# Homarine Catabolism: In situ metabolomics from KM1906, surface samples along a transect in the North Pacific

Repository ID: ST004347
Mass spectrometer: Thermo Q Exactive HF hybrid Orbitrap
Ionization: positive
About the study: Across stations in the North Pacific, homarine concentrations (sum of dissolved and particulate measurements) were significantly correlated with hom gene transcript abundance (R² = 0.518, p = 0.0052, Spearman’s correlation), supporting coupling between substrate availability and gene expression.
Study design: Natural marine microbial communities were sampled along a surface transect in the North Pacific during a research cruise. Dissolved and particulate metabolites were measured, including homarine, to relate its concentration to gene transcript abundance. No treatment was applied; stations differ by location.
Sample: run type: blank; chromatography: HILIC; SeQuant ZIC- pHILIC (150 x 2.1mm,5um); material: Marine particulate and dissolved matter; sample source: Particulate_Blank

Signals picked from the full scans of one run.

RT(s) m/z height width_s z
642 156.077 1.3e5 33 -
644 113.108 3.4e5 15 -
646 93.074 3.2e6 14 1
646 197.096 2.7e5 15 1
646 252.144 2.0e5 15 -
646 60.058 1.1e5 9 -
646 343.055 1.1e5 14 -
647 82.538 2.1e5 85 -
649 286.113 1.6e5 16 -
650 130.050 1.7e5 16 -
651 147.076 2.8e5 16 1
664 95.024 1.2e5 116 -
665 278.995 1.2e5 58 1
667 124.087 3.6e5 218 -
667 151.062 1.3e5 13 -
667 132.077 1.1e5 53 -
673 95.044 3.3e5 35 -
675 113.108 3.2e5 14 -
681 60.058 1.2e5 15 -
682 353.056 9.5e5 43 -
682 113.108 3.0e5 104 -
695 148.061 2.1e5 20 -
696 62.061 7.4e5 288 -
696 377.133 3.1e5 14 -
697 372.190 1.8e6 14 -
697 377.146 1.7e6 13 -
697 75.056 3.1e5 192 -
697 371.187 2.4e5 15 -
698 400.222 1.1e5 10 -
700 376.142 2.2e5 13 -
700 337.153 2.0e5 13 -
700 111.040 1.8e5 184 -
701 151.070 1.4e5 14 -
701 133.059 1.3e5 14 -
704 102.034 1.9e5 191 -
704 60.058 1.3e5 19 -
709 72.081 2.6e5 148 -
709 112.062 1.8e5 14 -
710 60.058 1.2e5 8 -
711 130.159 1.2e5 35 -
712 259.148 1.4e5 214 1
712 95.050 1.1e5 34 -
714 367.094 1.7e6 287 -
716 102.092 1.3e5 414 -
718 122.007 3.8e5 140 -
719 60.058 1.4e5 7 -
720 83.061 7.2e5 61 -
727 259.008 1.5e5 204 -
731 118.035 1.2e5 91 -
737 95.044 4.3e5 86 -
737 227.082 2.0e5 17 -
739 125.071 1.3e5 233 -
741 60.058 1.3e5 22 -
750 372.191 1.4e6 14 -
750 418.160 3.2e5 14 1
750 377.146 1.6e5 12 -
751 371.187 2.1e5 12 -
751 95.050 1.1e5 31 -
754 102.034 1.8e5 32 -
755 60.058 1.6e5 25 -
758 88.076 3.3e5 10 -
758 118.035 1.4e5 20 -
759 368.099 1.2e5 220 -
760 73.532 1.1e5 87 -
762 115.123 1.2e5 27 -
766 165.064 1.0e5 116 -
771 82.538 3.2e5 93 -
775 166.071 1.5e5 119 -
777 75.056 3.3e5 130 -
777 122.547 1.1e5 11 -
778 83.061 6.7e5 27 -
778 103.051 1.3e5 82 -
780 88.076 3.3e5 29 -
780 60.058 1.6e5 17 -
780 95.025 1.2e5 120 -
781 226.021 1.7e5 125 1
787 60.058 1.2e5 41 -
788 61.040 3.7e5 45 -
790 73.532 1.2e5 25 -
790 142.002 1.1e5 58 -
792 60.045 3.5e5 315 -
792 114.956 1.2e5 46 -
793 225.021 5.9e5 141 -
793 182.031 5.4e5 147 1
793 231.983 1.9e5 121 -
793 240.022 1.7e5 121 -
793 115.123 1.1e5 61 -
794 227.018 1.9e5 138 -
794 167.047 1.2e5 86 -
796 140.004 3.5e5 143 -
798 83.061 6.6e5 25 -
800 201.039 1.3e5 147 -
800 95.050 1.2e5 10 -
802 313.000 4.4e5 141 -
803 173.993 1.3e5 131 -
803 199.006 1.2e5 128 -
804 116.107 1.1e5 71 -
807 61.040 3.8e5 24 -
808 95.044 4.3e5 24 -
809 237.987 1.9e5 133 -
809 314.998 1.3e5 122 -
810 200.042 1.4e5 109 -
810 240.998 1.2e5 139 -
810 181.031 2.3e6 158 -
810 183.029 6.5e5 155 -
810 122.007 4.3e5 100 -
810 239.022 4.3e5 134 -
810 114.559 1.6e5 231 -
811 199.042 4.6e5 141 -
811 269.011 2.8e5 146 -
811 314.002 1.5e5 137 -
814 95.050 1.2e5 8 -
818 241.019 1.9e5 128 -
824 197.009 7.4e5 166 -
825 369.051 2.0e5 31 1
829 155.982 6.1e5 147 -
829 319.115 1.1e5 37 -
831 83.061 6.1e5 21 -
831 112.062 1.5e5 14 -
832 88.076 3.4e5 91 -
833 158.015 3.3e5 137 -
835 61.040 3.8e5 32 -
835 60.058 1.2e5 10 -
838 122.007 4.0e5 14 -
843 95.050 1.4e5 19 -
847 82.538 3.6e5 75 -
847 60.058 1.1e5 13 -
848 114.092 6.9e5 429 -
848 222.008 2.3e5 26 -
848 161.971 2.2e5 26 -
848 177.948 1.3e5 25 -
848 179.981 2.3e5 23 1
848 333.969 2.0e5 21 -
848 470.883 1.4e5 23 -
849 92.037 5.7e5 86 -
849 396.914 1.3e5 23 -
850 246.021 9.1e5 26 1
850 95.044 4.6e5 71 -
851 580.920 3.8e5 17 -
851 366.910 2.3e5 18 -
851 422.898 1.4e5 25 -
851 260.988 1.3e5 32 -
852 133.028 2.0e6 17 -
852 218.975 1.0e6 26 1
852 278.962 3.6e5 21 -
852 494.869 3.1e5 22 1
852 230.995 2.0e5 15 -
852 293.991 1.5e5 17 -
852 363.016 1.4e5 15 -
852 252.965 1.4e5 17 -
852 481.904 1.3e5 16 -
853 465.926 1.1e6 17 1
853 260.001 9.3e5 25 1
853 391.959 9.1e5 18 1
853 317.991 7.5e5 20 -
853 292.942 5.0e5 20 -
853 137.983 1.7e5 17 -
853 582.917 1.4e5 19 -
854 204.995 9.2e5 25 -
854 350.932 6.3e5 19 1
854 695.914 2.3e5 18 1
854 319.988 1.7e5 18 -
854 195.959 1.5e5 25 -
854 322.947 1.2e5 28 -
855 94.546 4.1e5 159 -
855 95.050 1.4e5 21 -
856 103.051 1.5e5 76 -
856 496.866 1.5e5 20 1
857 284.004 3.1e5 33 1
857 111.040 2.0e5 89 -
857 262.034 1.3e5 20 -
858 221.008 2.0e6 25 -
858 276.965 1.7e6 21 1
858 294.975 5.0e5 19 -
858 420.901 3.6e5 26 1
858 223.005 3.2e5 24 -
858 258.955 1.8e5 32 -
858 213.099 1.2e5 24 -
858 386.931 1.2e5 26 -
858 318.993 1.2e5 20 -
858 296.972 1.1e5 18 -
858 202.997 6.3e6 26 1
858 244.024 5.7e6 26 1
858 384.934 3.3e5 26 -
858 368.943 2.8e5 19 -
858 242.977 2.5e5 34 -
859 299.981 1.3e5 32 -
860 236.985 2.8e5 26 -
863 83.061 6.2e5 52 -
863 224.979 3.5e5 33 -
863 348.968 2.4e5 32 -
863 137.983 1.5e5 6 -
863 363.961 1.3e5 27 -
863 93.022 1.2e5 498 -
866 60.045 4.1e5 58 -
869 82.538 3.5e5 56 -
876 60.058 1.5e5 33 -
876 140.021 1.4e5 69 -
876 73.532 1.2e5 49 -
877 95.050 1.4e5 12 -
882 114.092 6.5e5 50 -
883 140.004 3.5e5 33 -
886 75.056 3.5e5 58 -
888 104.071 4.3e5 17 1
891 60.058 1.2e5 11 -
893 95.044 4.2e5 13 -
893 95.050 1.7e5 13 -
899 118.035 2.3e5 59 -
901 165.071 3.9e5 680 -
903 83.061 5.8e5 26 -
910 122.007 4.3e5 52 1
912 112.062 2.3e5 9 -
912 72.081 2.1e5 24 -
912 70.066 1.2e5 33 -
912 95.061 1.1e5 9 -
916 61.040 4.3e5 70 -
918 240.022 2.0e5 445 -
919 104.071 4.6e5 48 -
921 73.532 1.3e5 65 -
921 95.044 4.2e5 78 -
922 142.002 1.1e5 46 -
924 167.047 1.7e5 116 -
925 60.045 4.6e5 69 -
927 95.050 1.7e5 51 -
928 122.007 4.5e5 68 -
929 94.546 3.6e5 81 -
932 61.040 4.1e5 12 -
935 60.058 1.3e5 117 -
939 269.125 1.3e5 42 -
953 75.056 3.8e5 69 -
954 82.538 3.6e5 39 -
954 88.076 3.1e5 70 -
955 61.040 4.4e5 21 -
956 95.050 1.8e5 37 -
958 182.031 6.1e5 169 -
960 83.061 4.9e5 39 -
961 114.559 1.3e5 65 -
968 104.071 4.2e5 357 -
968 142.002 1.2e5 65 -
970 61.040 4.8e5 24 -
974 94.546 3.2e5 54 -
977 164.067 1.2e7 690 -
977 118.087 8.3e5 32 -
977 167.068 1.3e5 614 -
991 60.045 5.1e5 53 -
995 118.087 7.8e5 16 -
997 83.061 5.5e5 80 -
997 60.045 4.7e5 19 -
998 92.037 4.2e5 16 -
999 73.532 1.3e5 76 -
1003 124.041 3.5e6 657 -
1004 125.020 1.1e5 46 -
1005 112.062 1.3e5 6 -
1007 75.100 1.2e5 71 -
1008 95.050 2.1e5 32 -
1009 118.087 7.9e5 16 -
1016 122.007 4.4e5 168 -
1016 92.037 4.2e5 17 -
1017 88.076 3.0e5 120 -
1026 61.040 5.0e5 68 -
1026 86.061 1.3e5 295 -
1026 101.985 1.1e5 232 -
1034 118.087 8.4e5 13 -
1034 92.037 4.1e5 24 -
1036 95.050 2.0e5 24 -
1041 95.044 4.2e5 75 -
1046 60.058 1.4e5 43 -
1046 132.966 1.2e5 138 -
1057 60.058 1.4e5 59 -
1058 60.065 4.2e5 517 -
1060 344.929 3.4e5 15 1
1061 257.933 2.6e6 17 -
1061 274.959 2.0e5 14 -
1062 303.902 3.3e5 17 1
1063 321.913 1.1e5 16 -
1065 448.952 1.1e5 14 -
1066 95.050 2.1e5 27 -
1075 60.045 5.6e5 57 -
1075 73.532 1.3e5 40 -
1077 182.031 6.0e5 202 -
1079 92.037 4.0e5 68 -
1079 94.546 3.4e5 139 -
1080 95.044 4.1e5 164 -
1085 94.547 2.1e5 66 -
1087 82.538 4.0e5 153 -
1088 118.035 3.3e5 215 -
1090 73.532 1.3e5 47 -
1091 132.966 1.2e5 23 -
1093 118.065 2.8e6 532 -
1093 318.112 5.1e5 43 -
1093 112.062 3.7e5 12 -
1093 95.050 3.3e5 24 -
1093 72.081 2.5e5 31 -
1093 210.058 1.8e5 231 -
1093 70.066 1.6e5 15 -
1093 95.061 1.3e5 13 -
1093 97.040 1.2e5 9 -
1093 137.057 1.1e5 10 -
1094 85.051 1.2e5 8 -
1095 100.076 2.8e5 489 -
1095 259.148 2.2e5 34 1
1095 125.020 1.3e5 68 -
1096 61.040 5.4e5 55 -
1096 88.076 3.1e5 23 -
1097 75.100 1.3e5 82 -
1098 90.526 1.0e5 88 -
1104 114.092 7.5e5 191 -
1105 60.045 5.9e5 28 -
1111 185.127 2.4e6 34 -
1111 82.538 3.4e5 10 -
1111 184.124 1.1e5 24 -
1112 95.050 2.8e5 32 -
1113 337.899 1.1e5 12 -
1114 140.021 1.6e5 201 -
1114 155.982 8.1e5 271 -
1122 88.076 2.9e5 36 -
1123 62.061 2.7e5 10 -
1134 61.040 5.6e5 27 -
1142 61.040 5.6e5 16 -
1147 103.051 1.5e5 237 -
1153 102.022 4.4e5 104 -
1155 88.076 2.8e5 15 -
1156 140.997 1.2e5 77 -
1158 103.051 1.5e5 35 -
1160 62.061 3.0e5 188 -
1162 101.026 2.9e5 3 -
1163 73.532 1.1e5 43 -
1170 284.988 1.1e5 450 -
1173 102.022 4.6e5 4 -
1173 94.547 2.9e5 43 -
1180 60.045 6.6e5 58 -
1180 73.532 1.1e5 82 -
1181 101.026 2.8e5 5 -
1182 112.062 1.9e5 17 -
1183 119.069 2.3e5 389 -
1188 95.050 3.1e5 52 -
1192 216.095 1.1e5 33 -
1195 102.022 4.7e5 24 -
1196 122.007 4.3e5 43 -
1206 82.538 4.4e5 49 -
1206 88.076 3.0e5 68 -
1207 140.004 4.4e5 155 -
1210 61.040 6.0e5 111 -
1230 60.058 1.1e5 59 -
1240 125.020 1.1e5 150 -
1241 112.062 2.4e5 5 -
1241 95.061 1.1e5 9 -
1241 85.051 1.1e5 7 -
1242 60.045 6.9e5 60 -
1245 112.062 1.4e5 15 -
1246 118.087 9.1e5 281 -
1253 95.050 3.0e5 64 -
1280 88.076 2.8e5 58 -
1285 95.050 3.4e5 9 -
1287 112.062 1.5e5 16 -
1295 228.069 5.2e5 516 1
1295 116.002 3.6e5 386 -
1297 132.966 1.6e5 206 -
1298 114.092 7.6e5 211 -
1298 119.069 2.1e5 126 -
1302 144.982 2.6e5 53 -
1303 142.054 2.4e5 460 -
1303 245.096 1.3e5 428 -
1305 75.100 1.1e5 162 -
1306 201.039 1.8e5 448 -
1310 61.040 6.7e5 28 -
1310 176.026 1.3e5 102 -
1311 102.022 5.3e5 113 -
1311 104.071 3.2e5 12 -
1312 60.045 8.5e5 57 -
